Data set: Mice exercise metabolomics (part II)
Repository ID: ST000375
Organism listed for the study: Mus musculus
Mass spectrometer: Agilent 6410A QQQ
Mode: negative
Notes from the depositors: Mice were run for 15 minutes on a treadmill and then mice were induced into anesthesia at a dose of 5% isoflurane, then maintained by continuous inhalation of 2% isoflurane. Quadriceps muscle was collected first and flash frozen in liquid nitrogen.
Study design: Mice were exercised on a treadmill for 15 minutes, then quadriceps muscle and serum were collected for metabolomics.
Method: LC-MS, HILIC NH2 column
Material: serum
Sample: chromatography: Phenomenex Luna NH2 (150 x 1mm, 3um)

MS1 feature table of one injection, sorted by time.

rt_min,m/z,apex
13.88,258.923,1.5e3
13.88,470.257,1.2e3
13.88,780.021,1.1e3
13.88,501.266,9.9e2
13.91,330.087,1.2e3
13.91,168.839,1.1e3
13.91,268.906,1.1e3
13.91,263.057,1.1e3
13.91,276.055,1.0e3
13.91,288.070,8.2e2
13.91,529.290,8.1e2
13.93,199.173,9.9e2
13.94,209.939,1.6e3
13.98,214.917,1.1e3
13.98,461.273,9.3e2
13.98,259.819,8.6e2
13.99,598.014,3.0e3
13.99,880.023,9.4e2
13.99,515.281,9.0e2
14.01,219.849,1.4e3
14.03,329.095,8.9e2
14.04,341.034,1.1e3
14.06,326.027,1.2e3
14.06,129.094,1.0e3
14.08,174.835,9.2e2
14.08,121.031,8.5e2
14.09,164.838,1.3e3
14.11,136.892,1.2e3
14.11,806.989,9.1e2
14.13,261.059,2.1e3
14.13,336.901,1.0e3
14.16,134.867,1.2e3
14.16,513.297,8.6e2
14.18,170.836,1.7e3
14.18,501.264,1.1e3
14.18,637.358,8.5e2
14.19,327.019,1.8e3
14.19,173.962,1.1e3
14.19,211.934,9.0e2
14.21,248.049,1.4e3
